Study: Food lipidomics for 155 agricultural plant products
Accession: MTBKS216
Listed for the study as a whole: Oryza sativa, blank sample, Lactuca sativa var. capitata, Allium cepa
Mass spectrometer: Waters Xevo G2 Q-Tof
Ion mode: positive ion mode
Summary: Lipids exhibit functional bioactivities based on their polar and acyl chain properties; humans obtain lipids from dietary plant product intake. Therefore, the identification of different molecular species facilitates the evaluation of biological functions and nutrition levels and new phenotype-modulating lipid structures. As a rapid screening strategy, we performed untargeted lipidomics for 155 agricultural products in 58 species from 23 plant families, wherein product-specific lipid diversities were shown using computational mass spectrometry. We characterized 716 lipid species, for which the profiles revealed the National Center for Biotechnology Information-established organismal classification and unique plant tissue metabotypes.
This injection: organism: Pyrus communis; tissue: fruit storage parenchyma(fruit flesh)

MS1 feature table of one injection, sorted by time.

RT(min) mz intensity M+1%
6.50 171.149 5.1e2 -
6.50 167.037 3.9e2 -
6.50 716.501 3.4e2 -
6.50 111.091 3.0e2 -
6.50 858.692 2.8e2 -
6.51 338.348 5.8e2 -
6.51 724.662 5.7e2 -
6.51 710.480 4.8e2 -
6.51 183.151 4.6e2 -
6.51 772.264 4.5e2 -
6.51 199.170 3.3e2 -
6.51 195.118 3.6e2 -
6.51 695.469 2.9e2 -
6.51 712.495 2.5e2 -
6.52 169.129 5.5e2 -
6.52 871.694 3.4e2 -
6.52 786.604 3.2e2 -
6.52 139.124 3.5e2 -
6.53 772.277 7.6e2 -
6.53 856.676 4.7e2 -
6.53 128.108 7.3e2 -
6.53 1462.996 4.5e2 -
6.53 690.511 4.5e2 -
6.53 758.583 3.8e2 -
6.54 772.253 6.4e2 -
6.54 688.480 4.5e2 -
6.54 856.701 4.1e2 -
6.54 301.220 3.5e2 -
6.54 151.127 2.7e2 -
6.54 279.165 2.6e2 -
6.54 693.457 2.5e2 -
6.54 1055.786 3.1e2 -
6.54 715.513 2.8e2 -
6.55 694.636 7.8e2 21
6.55 699.586 3.6e2 -
6.55 207.156 3.4e2 -
6.56 1081.763 3.1e2 -
6.56 1076.856 5.4e2 -
6.56 198.158 2.8e2 -
6.56 751.624 2.5e2 -
6.56 856.683 6.1e2 -
6.56 183.150 4.4e2 -
6.56 1081.798 2.8e2 -
6.56 155.116 2.5e2 -
6.57 690.500 2.5e2 -
6.57 712.482 4.2e2 -
6.57 151.119 3.9e2 -
6.57 111.090 3.5e2 -
6.58 1078.806 4.4e2 -
6.58 758.544 3.6e2 -
6.58 700.564 2.7e2 -
6.58 128.103 2.6e2 -
6.58 688.484 6.4e2 -
6.58 784.565 3.4e2 50
6.58 251.181 3.4e2 -
6.58 170.137 3.1e2 -
6.59 1076.841 7.0e2 -
6.59 547.504 3.2e2 -
6.59 436.344 2.5e2 -
6.59 190.957 8.2e2 -
6.59 885.714 3.6e2 -
6.59 1462.966 2.8e2 -
6.59 760.580 2.4e2 -
6.60 716.521 5.0e2 -
6.60 782.583 4.5e2 -
6.60 694.643 2.7e2 -
6.60 427.377 6.4e2 -
6.60 171.136 2.5e2 -
6.60 697.471 2.4e2 -
6.61 1462.990 5.4e2 -
6.61 547.525 4.0e2 -
6.61 167.035 2.8e2 -
6.61 715.522 2.3e2 -
6.62 1076.824 8.1e2 -
6.62 207.160 3.6e2 -
6.62 129.101 3.1e2 -
6.62 718.549 2.7e2 -
6.62 546.525 3.7e2 -
6.62 114.092 3.0e2 -
6.62 301.221 2.9e2 -
6.62 688.496 7.2e2 -
6.62 758.566 5.6e2 -
6.62 273.255 4.7e2 -
6.62 690.498 3.9e2 -
6.62 128.111 3.7e2 -
6.63 712.485 3.8e2 -
6.63 722.653 3.8e2 -
6.63 301.212 3.1e2 -
6.64 872.557 3.1e2 -
6.64 151.125 2.9e2 -
6.64 125.110 2.7e2 -
6.64 715.512 2.5e2 -
6.64 171.146 5.6e2 -
6.64 546.517 5.0e2 -
6.65 273.260 4.2e2 -
6.65 183.153 3.5e2 -
6.65 137.106 3.1e2 -
6.65 149.026 5.8e2 -
6.65 285.225 3.0e2 -
6.65 782.572 5.4e2 -
6.66 690.505 3.9e2 -
6.66 151.121 3.2e2 -
6.66 450.364 3.0e2 -
6.66 689.492 2.7e2 -
6.66 1027.829 5.6e2 -
6.66 392.298 4.0e2 -
6.66 693.466 3.5e2 -
6.67 688.510 6.5e2 -
6.67 185.117 4.3e2 -
6.67 758.576 3.9e2 -
6.67 910.760 3.4e2 -
6.68 688.485 4.2e2 -
6.68 784.584 4.0e2 -
6.68 111.094 3.4e2 -
6.68 219.170 2.8e2 -
6.68 300.288 2.5e2 -
6.68 932.792 5.0e2 44
6.69 129.101 4.5e2 -
6.69 183.150 3.8e2 -
6.69 872.585 3.0e2 -
6.69 142.122 4.3e2 -
6.69 716.508 2.7e2 -
6.70 1027.796 2.9e2 -
6.70 191.076 2.5e2 -
6.70 147.924 4.8e2 -
6.71 167.033 3.8e2 -
6.71 572.550 3.5e2 -
6.71 1465.012 5.0e2 -
6.71 693.451 2.9e2 -
6.71 786.586 2.9e2 -
6.72 427.379 4.7e2 -
6.72 932.808 4.3e2 -
6.72 932.766 3.8e2 -
6.72 155.119 3.8e2 -
6.72 750.645 3.5e2 -
6.72 671.459 2.7e2 -
6.72 171.151 6.2e2 18
6.72 710.478 5.3e2 -
6.72 712.473 3.5e2 -
6.72 125.102 3.3e2 -
6.72 392.286 3.4e2 -
6.72 519.308 2.9e2 -
6.73 749.627 7.8e2 49
6.73 716.520 3.7e2 -
6.73 169.138 6.6e2 -
6.73 715.514 4.4e2 -
6.73 914.790 3.0e2 -
6.74 782.556 4.6e2 -
6.74 129.105 4.6e2 -
6.74 128.111 3.7e2 -
6.74 301.215 2.7e2 -
6.74 151.098 2.3e2 -
6.74 714.495 5.3e2 -
6.74 688.482 5.3e2 -
6.74 427.383 3.4e2 -
6.74 761.594 2.3e2 -
6.75 688.492 7.4e2 -
6.75 932.790 4.8e2 -
6.75 690.495 3.9e2 -
6.75 1057.775 3.3e2 -
6.75 783.571 2.3e2 -
6.76 171.150 7.4e2 -
6.76 139.117 3.8e2 -
6.76 716.512 3.7e2 -
6.77 450.353 2.6e2 -
6.77 190.958 7.0e2 -
6.77 1464.980 3.0e2 -
6.78 932.778 6.5e2 -
6.78 1053.815 3.4e2 -
6.78 1058.790 3.2e2 -
6.78 114.093 2.4e2 -
6.78 427.378 4.1e2 -
6.78 784.585 3.5e2 -
6.79 128.107 4.9e2 -
6.79 234.056 2.9e2 -
6.79 872.572 2.6e2 -
6.79 279.155 2.5e2 -
6.79 693.446 4.2e2 -
6.79 711.480 3.9e2 -
6.79 301.212 3.9e2 -
6.79 139.128 2.7e2 -
6.79 1053.865 4.2e2 -
6.79 1057.819 3.3e2 -
6.79 517.301 2.8e2 -
6.79 425.373 2.4e2 -
6.80 129.105 4.1e2 -
6.80 1057.795 3.8e2 -
6.80 786.597 3.4e2 -
6.81 167.033 4.4e2 -
6.82 1464.995 4.0e2 -
6.82 338.341 3.2e2 -
6.82 791.521 2.5e2 -
6.82 392.288 4.2e2 -
6.82 689.493 2.4e2 -
6.82 171.147 3.6e2 -
6.82 758.577 3.2e2 -
6.82 573.488 2.5e2 -
6.83 710.477 3.9e2 -
6.83 1054.849 2.6e2 -
6.83 714.496 4.6e2 -
